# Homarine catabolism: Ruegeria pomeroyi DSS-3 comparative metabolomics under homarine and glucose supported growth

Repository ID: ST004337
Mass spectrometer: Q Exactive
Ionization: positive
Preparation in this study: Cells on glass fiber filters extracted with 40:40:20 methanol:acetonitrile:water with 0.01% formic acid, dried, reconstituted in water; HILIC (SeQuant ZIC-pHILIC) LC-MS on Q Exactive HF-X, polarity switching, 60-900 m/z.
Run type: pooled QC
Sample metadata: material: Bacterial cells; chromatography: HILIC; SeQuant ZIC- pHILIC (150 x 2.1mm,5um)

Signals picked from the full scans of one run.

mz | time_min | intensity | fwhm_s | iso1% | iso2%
165.147 | 9.06 | 2.0e4 | 18 | - | -
311.233 | 9.06 | 1.8e4 | 11 | - | -
133.061 | 9.07 | 6.7e4 | 13 | - | -
115.087 | 9.07 | 5.5e4 | 13 | - | -
228.232 | 9.07 | 2.8e4 | 21 | - | -
502.052 | 9.07 | 1.8e4 | 7 | - | -
332.185 | 9.07 | 1.6e4 | 8 | - | -
363.553 | 9.09 | 3.1e4 | 7 | - | -
102.034 | 9.09 | 2.2e4 | 13 | - | -
722.050 | 9.09 | 2.1e4 | 12 | - | -
548.066 | 9.09 | 1.6e4 | 5 | - | -
714.029 | 9.11 | 5.1e4 | 31 | - | -
313.546 | 9.11 | 3.9e4 | 23 | - | -
554.536 | 9.11 | 2.1e4 | 9 | - | -
474.552 | 9.12 | 1.8e4 | 17 | - | -
60.067 | 9.14 | 2.4e4 | 10 | - | -
666.055 | 9.14 | 1.8e4 | 12 | - | -
65.027 | 9.14 | 1.7e4 | 26 | - | -
89.060 | 9.14 | 1.6e4 | 12 | - | -
337.051 | 9.15 | 5.2e4 | 21 | - | -
344.041 | 9.15 | 5.0e4 | 30 | - | -
416.557 | 9.15 | 3.1e4 | 20 | - | -
555.556 | 9.15 | 2.4e4 | 13 | - | -
715.563 | 9.15 | 2.2e4 | 10 | - | -
199.181 | 9.15 | 2.1e4 | 92 | - | -
210.058 | 9.15 | 1.8e4 | 21 | - | -
100.087 | 9.15 | 1.7e4 | 20 | - | -
130.061 | 9.15 | 1.4e4 | 10 | - | -
183.035 | 9.15 | 1.4e4 | 6 | - | -
283.050 | 9.17 | 1.0e5 | 28 | - | -
603.066 | 9.17 | 7.5e4 | 20 | - | -
549.065 | 9.17 | 4.9e4 | 17 | - | -
708.074 | 9.17 | 4.3e4 | 17 | - | -
553.558 | 9.17 | 4.1e4 | 21 | - | -
500.055 | 9.17 | 3.3e4 | 16 | - | -
95.050 | 9.17 | 2.5e4 | 8 | - | -
232.044 | 9.17 | 2.3e4 | 16 | - | -
209.987 | 9.17 | 2.1e4 | 8 | - | -
215.088 | 9.17 | 1.8e4 | 8 | - | -
550.562 | 9.17 | 1.4e4 | 8 | - | -
872.574 | 9.17 | 1.3e4 | 14 | - | -
418.553 | 9.18 | 9.8e4 | 21 | - | -
720.056 | 9.18 | 7.0e4 | 23 | - | -
876.070 | 9.18 | 5.4e4 | 26 | - | -
71.038 | 9.18 | 4.0e4 | 22 | - | -
472.555 | 9.18 | 3.8e4 | 21 | - | -
551.561 | 9.18 | 3.8e4 | 18 | - | -
452.045 | 9.18 | 2.8e4 | 21 | - | -
735.993 | 9.18 | 2.4e4 | 27 | - | -
577.563 | 9.18 | 2.0e4 | 9 | - | -
731.999 | 9.18 | 1.9e4 | 18 | - | -
88.051 | 9.18 | 1.8e4 | 6 | - | -
422.548 | 9.18 | 1.7e4 | 15 | - | -
180.044 | 9.18 | 1.5e4 | 8 | - | -
247.165 | 9.18 | 1.5e4 | 8 | - | -
417.555 | 9.20 | 6.0e4 | 20 | - | -
123.044 | 9.20 | 2.0e4 | 8 | - | -
604.065 | 9.22 | 7.5e4 | 20 | - | -
389.056 | 9.22 | 7.1e4 | 28 | - | -
365.550 | 9.22 | 5.3e4 | 21 | - | -
554.557 | 9.22 | 4.1e4 | 12 | - | -
165.055 | 9.22 | 3.8e4 | 16 | - | -
611.055 | 9.22 | 3.3e4 | 11 | - | -
449.049 | 9.22 | 3.3e4 | 19 | - | -
548.066 | 9.22 | 3.2e4 | 4 | - | -
786.164 | 9.22 | 2.3e4 | 13 | - | -
115.123 | 9.22 | 2.1e4 | 86 | - | -
601.070 | 9.22 | 1.9e4 | 12 | - | -
817.076 | 9.22 | 1.6e4 | 18 | - | -
233.112 | 9.22 | 1.5e4 | 8 | - | -
609.057 | 9.23 | 1.1e5 | 20 | - | -
445.055 | 9.23 | 8.7e4 | 21 | - | -
339.048 | 9.23 | 7.7e4 | 26 | - | -
420.550 | 9.23 | 7.5e4 | 15 | - | -
136.076 | 9.23 | 6.4e4 | 19 | - | -
397.045 | 9.23 | 3.9e4 | 26 | - | -
187.144 | 9.23 | 3.8e4 | 139 | - | -
552.559 | 9.23 | 3.6e4 | 19 | - | -
394.049 | 9.23 | 3.3e4 | 16 | - | -
106.053 | 9.23 | 3.2e4 | 11 | - | -
714.564 | 9.23 | 3.2e4 | 15 | - | -
119.084 | 9.23 | 2.6e4 | 8 | - | -
733.995 | 9.23 | 2.5e4 | 27 | - | -
580.559 | 9.23 | 2.5e4 | 13 | - | -
230.047 | 9.23 | 1.8e4 | 21 | - | -
495.063 | 9.25 | 9.3e4 | 27 | - | -
872.077 | 9.25 | 9.3e4 | 15 | - | -
313.983 | 9.25 | 7.1e4 | 41 | - | -
664.057 | 9.25 | 6.7e4 | 23 | - | -
505.048 | 9.25 | 4.4e4 | 25 | - | -
289.041 | 9.25 | 4.0e4 | 26 | - | -
367.547 | 9.25 | 3.5e4 | 13 | - | -
498.057 | 9.25 | 3.2e4 | 17 | - | -
471.557 | 9.25 | 3.0e4 | 20 | - | -
654.073 | 9.25 | 2.6e4 | 19 | - | -
450.048 | 9.26 | 1.2e5 | 27 | - | -
662.061 | 9.26 | 1.0e5 | 26 | - | -
395.047 | 9.26 | 9.7e4 | 25 | - | -
875.072 | 9.26 | 8.3e4 | 22 | - | -
311.548 | 9.26 | 6.0e4 | 22 | - | -
341.045 | 9.26 | 4.5e4 | 27 | - | -
366.549 | 9.26 | 3.8e4 | 11 | - | -
473.554 | 9.26 | 2.9e4 | 6 | - | -
874.074 | 9.28 | 9.1e4 | 21 | - | -
447.052 | 9.28 | 8.9e4 | 19 | - | -
364.552 | 9.28 | 4.8e4 | 11 | - | -
181.999 | 9.28 | 3.7e4 | 4 | - | -
870.079 | 9.28 | 3.5e4 | 17 | - | -
878.066 | 9.28 | 3.4e4 | 10 | - | -
287.044 | 9.29 | 1.1e5 | 28 | - | -
656.069 | 9.29 | 8.0e4 | 26 | - | -
871.078 | 9.29 | 5.4e4 | 29 | - | -
421.549 | 9.29 | 4.4e4 | 14 | - | -
578.561 | 9.29 | 2.5e4 | 11 | - | -
123.822 | 9.29 | 2.0e4 | 19 | - | -
718.022 | 9.31 | 1.2e5 | 40 | - | -
169.072 | 9.31 | 1.0e5 | 9 | - | -
291.119 | 9.31 | 8.7e4 | 12 | - | -
443.058 | 9.31 | 3.6e4 | 13 | - | -
610.056 | 9.31 | 3.0e4 | 19 | - | -
525.559 | 9.31 | 2.9e4 | 18 | - | -
723.052 | 9.32 | 7.4e4 | 27 | - | -
310.550 | 9.32 | 3.8e4 | 15 | - | -
579.561 | 9.32 | 3.6e4 | 16 | - | -
102.055 | 9.32 | 2.9e4 | 12 | - | -
343.006 | 9.32 | 2.8e4 | 47 | - | -
392.287 | 9.32 | 2.4e4 | 43 | - | -
145.097 | 9.34 | 1.1e5 | 4 | - | -
84.056 | 9.34 | 1.1e5 | 5 | - | -
419.552 | 9.34 | 1.1e5 | 20 | - | -
123.056 | 9.34 | 1.1e5 | 4 | - | -
720.019 | 9.34 | 1.0e5 | 36 | - | -
121.076 | 9.34 | 9.5e4 | 7 | - | -
198.011 | 9.34 | 9.5e4 | 38 | - | -
156.984 | 9.34 | 8.4e4 | 12 | - | -
270.148 | 9.34 | 8.2e4 | 12 | - | -
113.108 | 9.34 | 7.0e4 | 4 | - | -
107.061 | 9.34 | 7.0e4 | 4 | - | -
252.145 | 9.34 | 5.6e4 | 10 | - | -
96.045 | 9.34 | 5.4e4 | 10 | - | -
724.013 | 9.34 | 3.4e4 | 18 | - | -
213.094 | 9.34 | 3.3e4 | 25 | - | -
716.025 | 9.35 | 1.1e5 | 37 | - | -
873.075 | 9.35 | 9.3e4 | 22 | - | -
93.045 | 9.35 | 3.7e4 | 46 | - | -
160.562 | 9.35 | 3.4e4 | 10 | - | -
226.849 | 9.35 | 3.3e4 | 14 | - | -
161.624 | 9.35 | 3.3e4 | 13 | - | -
732.000 | 9.35 | 2.7e4 | 11 | - | -
60.067 | 9.35 | 2.7e4 | 22 | - | -
154.044 | 9.35 | 2.3e4 | 20 | - | -
164.136 | 9.35 | 2.2e4 | 24 | - | -
171.076 | 9.37 | 1.2e5 | 11 | - | -
722.017 | 9.37 | 5.7e4 | 39 | - | -
104.037 | 9.37 | 3.0e4 | 11 | - | -
239.069 | 9.39 | 1.2e5 | 10 | - | -
138.091 | 9.39 | 8.1e4 | 105 | - | -
312.547 | 9.39 | 6.5e4 | 24 | - | -
88.113 | 9.40 | 9.0e4 | 31 | - | -
82.053 | 9.40 | 3.8e4 | 26 | - | -
222.113 | 9.40 | 3.7e4 | 94 | - | -
193.134 | 9.40 | 3.3e4 | 9 | - | -
115.095 | 9.40 | 3.1e4 | 11 | - | -
200.007 | 9.40 | 2.7e4 | 20 | - | -
211.169 | 9.40 | 2.2e4 | 69 | - | -
75.097 | 9.40 | 2.1e4 | 10 | - | -
219.145 | 9.40 | 1.9e4 | 8 | - | -
145.062 | 9.42 | 4.7e4 | 9 | - | -
85.048 | 9.42 | 4.7e4 | 12 | - | -
95.019 | 9.42 | 2.3e4 | 103 | - | -
76.103 | 9.43 | 6.7e4 | 12 | - | -
256.166 | 9.43 | 4.1e4 | 18 | - | -
355.368 | 9.45 | 2.0e4 | 19 | - | -
256.263 | 9.46 | 3.8e4 | 14 | - | -
166.086 | 9.46 | 3.1e4 | 20 | - | -
109.102 | 9.46 | 3.0e4 | 13 | - | -
475.297 | 9.46 | 2.2e4 | 11 | - | -
81.045 | 9.48 | 1.1e5 | 79 | - | -
169.036 | 9.48 | 4.3e4 | 10 | - | -
313.176 | 9.48 | 2.2e4 | 11 | - | -
216.095 | 9.48 | 1.6e4 | 40 | - | -
244.118 | 9.50 | 7.5e4 | 11 | - | -
226.107 | 9.50 | 5.1e4 | 10 | - | -
336.326 | 9.50 | 3.9e4 | 14 | - | -
126.066 | 9.51 | 1.1e5 | 4 | - | -
181.012 | 9.51 | 1.1e5 | 4 | - | -
145.097 | 9.51 | 1.1e5 | 4 | - | -
99.067 | 9.51 | 1.0e5 | 7 | - | -
151.098 | 9.51 | 1.0e5 | 4 | - | -
127.087 | 9.51 | 1.0e5 | 4 | - | -
126.103 | 9.51 | 1.0e5 | 5 | - | -
131.082 | 9.51 | 1.0e5 | 10 | - | -
114.067 | 9.51 | 9.8e4 | 4 | - | -
117.066 | 9.51 | 9.8e4 | 4 | - | -
124.100 | 9.51 | 9.5e4 | 4 | - | -
117.114 | 9.51 | 9.2e4 | 7 | - | -
100.051 | 9.51 | 9.0e4 | 5 | - | -
146.092 | 9.51 | 8.5e4 | 8 | - | -
69.045 | 9.51 | 8.4e4 | 5 | - | -
153.090 | 9.51 | 8.1e4 | 11 | - | -
150.103 | 9.51 | 7.9e4 | 5 | - | -
100.087 | 9.51 | 7.9e4 | 4 | - | -
99.092 | 9.51 | 6.4e4 | 7 | - | -
138.066 | 9.51 | 6.3e4 | 6 | - | -
128.082 | 9.51 | 6.1e4 | 5 | - | -
170.092 | 9.51 | 6.0e4 | 6 | - | -
156.077 | 9.51 | 5.8e4 | 3 | - | -
183.074 | 9.51 | 5.4e4 | 17 | - | -
142.080 | 9.51 | 5.3e4 | 5 | - | -
108.056 | 9.51 | 3.7e4 | 7 | - | -
130.061 | 9.51 | 3.4e4 | 5 | - | -
202.108 | 9.51 | 3.3e4 | 10 | - | -
168.077 | 9.51 | 3.2e4 | 5 | - | -
157.097 | 9.51 | 3.0e4 | 14 | - | -
171.138 | 9.51 | 2.6e4 | 38 | - | -
155.087 | 9.51 | 2.4e4 | 10 | - | -
188.092 | 9.51 | 2.4e4 | 5 | - | -
114.055 | 9.51 | 2.0e4 | 8 | - | -
322.055 | 9.51 | 1.8e4 | 4 | - | -
147.077 | 9.51 | 1.8e4 | 8 | - | -
192.175 | 9.51 | 1.7e4 | 87 | - | -
304.248 | 9.51 | 1.5e4 | 16 | - | -
257.150 | 9.51 | 1.4e4 | 11 | - | -
168.123 | 9.51 | 1.4e4 | 8 | - | -
199.169 | 9.53 | 2.1e4 | 51 | - | -
306.081 | 9.54 | 3.5e4 | 10 | - | -
349.994 | 9.54 | 2.7e4 | 9 | - | -
128.144 | 9.54 | 1.5e4 | 9 | - | -
198.862 | 9.54 | 1.4e4 | 5 | - | -
137.107 | 9.54 | 1.4e4 | 87 | - | -
292.035 | 9.56 | 8.4e4 | 14 | - | -
82.946 | 9.56 | 7.3e4 | 12 | - | -
96.922 | 9.56 | 4.1e4 | 9 | - | -
294.032 | 9.56 | 3.0e4 | 14 | - | -
140.959 | 9.56 | 2.6e4 | 10 | - | -
351.991 | 9.56 | 2.0e4 | 10 | - | -
138.907 | 9.56 | 1.8e4 | 7 | - | -
140.904 | 9.56 | 1.6e4 | 9 | - | -
84.081 | 9.56 | 1.5e4 | 8 | - | -
462.147 | 9.56 | 1.5e4 | 53 | - | -
148.097 | 9.58 | 6.9e4 | 11 | - | -
191.111 | 9.58 | 4.7e4 | 54 | - | -
397.270 | 9.58 | 1.7e4 | 72 | - | -
85.077 | 9.59 | 8.7e4 | 4 | - | -
102.067 | 9.59 | 8.4e4 | 4 | - | -
154.098 | 9.59 | 4.4e4 | 5 | - | -
106.053 | 9.59 | 3.1e4 | 34 | - | -
87.064 | 9.59 | 2.2e4 | 89 | - | -
139.096 | 9.59 | 2.1e4 | 15 | - | -
248.126 | 9.59 | 1.9e4 | 14 | - | -
156.138 | 9.59 | 1.8e4 | 49 | - | -
284.197 | 9.61 | 1.9e4 | 58 | - | -
343.154 | 9.61 | 1.7e4 | 15 | - | -
119.083 | 9.61 | 1.7e4 | 19 | - | -
174.113 | 9.61 | 1.6e4 | 84 | - | -
105.068 | 9.63 | 2.7e4 | 13 | - | -
177.036 | 9.63 | 1.9e4 | 19 | - | -
86.097 | 9.63 | 1.8e4 | 40 | - | -
184.097 | 9.63 | 1.7e4 | 12 | - | -
170.129 | 9.63 | 1.5e4 | 45 | - | -
275.104 | 9.63 | 1.4e4 | 15 | - | -
275.135 | 9.64 | 3.5e4 | 14 | - | -
325.106 | 9.64 | 2.9e4 | 11 | - | -
291.093 | 9.64 | 2.7e4 | 14 | - | -
60.067 | 9.64 | 1.9e4 | 4 | - | -
261.144 | 9.64 | 1.7e4 | 16 | - | -
244.264 | 9.64 | 1.6e4 | 85 | - | -
313.075 | 9.64 | 1.5e4 | 7 | - | -
197.128 | 9.64 | 1.3e4 | 18 | - | -
269.111 | 9.66 | 1.2e5 | 11 | 11 | -
158.081 | 9.66 | 2.3e4 | 71 | - | -
84.058 | 9.66 | 2.0e4 | 29 | - | -
188.128 | 9.66 | 2.0e4 | 10 | - | -
65.027 | 9.66 | 1.6e4 | 85 | - | -
230.102 | 9.67 | 3.6e4 | 10 | - | -
143.154 | 9.67 | 2.8e4 | 47 | - | -
188.032 | 9.67 | 2.2e4 | 54 | - | -
170.154 | 9.69 | 1.4e4 | 16 | - | -
181.122 | 9.69 | 1.4e4 | 6 | - | -
101.108 | 9.69 | 1.3e4 | 14 | - | -
445.165 | 9.70 | 2.7e4 | 32 | - | -
277.096 | 9.70 | 2.1e4 | 18 | - | -
135.102 | 9.70 | 1.7e4 | 23 | - | -
126.091 | 9.70 | 1.6e4 | 83 | - | -
556.841 | 9.70 | 1.3e4 | 12 | - | -
154.123 | 9.72 | 1.7e4 | 85 | - | -
191.164 | 9.72 | 1.3e4 | 9 | - | -
98.097 | 9.72 | 1.3e4 | 20 | - | -
137.082 | 9.73 | 5.1e4 | 7 | - | -
151.097 | 9.73 | 5.0e4 | 4 | - | -
163.098 | 9.73 | 3.5e4 | 5 | - | -
266.100 | 9.73 | 3.5e4 | 43 | - | -
154.098 | 9.73 | 3.2e4 | 8 | - | -
179.093 | 9.73 | 3.2e4 | 7 | - | -
99.067 | 9.73 | 2.5e4 | 10 | - | -
173.092 | 9.73 | 1.8e4 | 14 | - | -
325.035 | 9.73 | 1.4e4 | 10 | - | -
117.074 | 9.73 | 1.3e4 | 9 | - | -
154.059 | 9.73 | 1.3e4 | 8 | - | -
537.166 | 9.75 | 1.7e4 | 63 | - | -
251.054 | 9.75 | 1.5e4 | 29 | - | -
269.040 | 9.77 | 8.4e4 | 11 | - | -
291.022 | 9.77 | 5.5e4 | 10 | - | -
347.017 | 9.77 | 2.7e4 | 11 | - | -
185.092 | 9.77 | 2.2e4 | 12 | - | -
171.084 | 9.77 | 1.6e4 | 76 | - | -
140.011 | 9.77 | 1.5e4 | 17 | - | -
175.098 | 9.78 | 3.4e4 | 6 | - | -
149.082 | 9.78 | 3.0e4 | 8 | - | -
169.108 | 9.78 | 2.6e4 | 10 | - | -
160.097 | 9.78 | 2.0e4 | 47 | - | -
124.076 | 9.78 | 1.6e4 | 90 | - | -
204.087 | 9.78 | 1.6e4 | 15 | - | -
420.332 | 9.78 | 1.4e4 | 30 | - | -
360.180 | 9.78 | 1.3e4 | 14 | - | -
184.058 | 9.80 | 6.0e4 | 8 | - | -
240.053 | 9.80 | 4.0e4 | 10 | - | -
139.050 | 9.80 | 2.9e4 | 27 | - | -
224.164 | 9.80 | 1.3e4 | 16 | - | -
385.129 | 9.82 | 6.3e4 | 14 | - | -
198.124 | 9.82 | 2.6e4 | 15 | - | -
206.040 | 9.82 | 2.5e4 | 11 | - | -
111.039 | 9.82 | 1.9e4 | 15 | - | -
164.136 | 9.82 | 1.8e4 | 71 | - | -
346.055 | 9.82 | 1.4e4 | 7 | - | -
182.118 | 9.82 | 1.4e4 | 33 | - | -
553.870 | 9.82 | 1.3e4 | 13 | - | -
101.035 | 9.82 | 1.3e4 | 11 | - | -
416.861 | 9.83 | 1.9e4 | 38 | - | -
128.107 | 9.83 | 1.7e4 | 76 | - | -
182.048 | 9.86 | 3.9e4 | 76 | - | -
63.064 | 9.86 | 2.8e4 | 91 | - | -
475.893 | 9.86 | 1.7e4 | 20 | - | -
288.290 | 9.88 | 1.7e4 | 34 | - | -
247.165 | 9.88 | 1.4e4 | 15 | - | -
76.040 | 9.88 | 1.3e4 | 22 | - | -
60.067 | 9.89 | 2.9e4 | 15 | - | -
384.358 | 9.89 | 2.8e4 | 37 | - | -
172.097 | 9.89 | 2.7e4 | 76 | - | -
257.085 | 9.89 | 2.4e4 | 12 | - | -
547.915 | 9.89 | 2.3e4 | 9 | - | -
216.067 | 9.89 | 2.3e4 | 32 | - | -
96.081 | 9.89 | 1.9e4 | 93 | - | -
400.244 | 9.89 | 1.8e4 | 28 | - | -
100.087 | 9.89 | 1.8e4 | 14 | - | -
226.845 | 9.89 | 1.7e4 | 28 | - | -
153.074 | 9.89 | 1.6e4 | 91 | - | -
275.104 | 9.89 | 1.6e4 | 17 | - | -
438.379 | 9.89 | 1.5e4 | 6 | - | -
146.081 | 9.89 | 1.5e4 | 33 | - | -
123.824 | 9.89 | 1.5e4 | 13 | - | -
395.919 | 9.89 | 1.5e4 | 16 | - | -
237.196 | 9.89 | 1.4e4 | 12 | - | -
120.081 | 9.89 | 1.4e4 | 35 | - | -
250.178 | 9.91 | 3.8e4 | 71 | - | -
106.075 | 9.91 | 3.0e4 | 44 | - | -
301.089 | 9.91 | 2.0e4 | 11 | - | -
332.162 | 9.91 | 1.6e4 | 37 | - | -
168.123 | 9.91 | 1.3e4 | 12 | - | -
141.955 | 9.92 | 1.4e4 | 12 | - | -
233.915 | 9.92 | 1.3e4 | 30 | - | -
244.079 | 9.92 | 1.3e4 | 8 | - | -
138.055 | 9.94 | 2.3e4 | 20 | - | -
469.938 | 9.94 | 2.3e4 | 84 | - | -
124.039 | 9.96 | 8.7e4 | 15 | - | -
130.123 | 9.96 | 1.4e4 | 18 | - | -
236.073 | 9.97 | 4.9e4 | 87 | - | -
204.056 | 9.97 | 1.8e4 | 9 | - | -
360.323 | 10.00 | 2.5e4 | 69 | - | -
238.107 | 10.00 | 2.2e4 | 14 | - | -
486.020 | 10.00 | 1.9e4 | 60 | - | -
275.074 | 10.02 | 2.3e4 | 10 | - | -
105.068 | 10.02 | 2.3e4 | 13 | - | -
60.067 | 10.02 | 2.2e4 | 9 | - | -
159.113 | 10.02 | 1.7e4 | 11 | - | -
574.853 | 10.02 | 1.5e4 | 44 | - | -
150.091 | 10.02 | 1.4e4 | 72 | - | -
140.037 | 10.03 | 3.7e4 | 42 | - | -
144.079 | 10.03 | 2.2e4 | 8 | - | -
107.967 | 10.03 | 1.4e4 | 5 | - | -
125.071 | 10.05 | 1.1e5 | 4 | - | -
87.092 | 10.05 | 1.1e5 | 4 | - | -
150.103 | 10.05 | 1.1e5 | 4 | - | -
99.067 | 10.05 | 1.1e5 | 5 | - | -
148.087 | 10.05 | 1.1e5 | 6 | - | -
126.103 | 10.05 | 9.8e4 | 5 | - | -
109.076 | 10.05 | 9.5e4 | 4 | - | -
152.082 | 10.05 | 9.3e4 | 4 | - | -
138.066 | 10.05 | 8.6e4 | 4 | - | -
176.092 | 10.05 | 8.5e4 | 10 | - | -
141.074 | 10.05 | 8.2e4 | 4 | - | -
108.056 | 10.05 | 8.2e4 | 5 | - | -
206.103 | 10.05 | 7.8e4 | 5 | - | -
117.066 | 10.05 | 7.1e4 | 4 | - | -
100.051 | 10.05 | 7.1e4 | 4 | - | -
232.119 | 10.05 | 7.1e4 | 7 | - | -
233.114 | 10.05 | 6.5e4 | 4 | - | -
153.077 | 10.05 | 6.3e4 | 4 | - | -
156.991 | 10.05 | 6.2e4 | 8 | - | -
156.077 | 10.05 | 6.0e4 | 6 | - | -
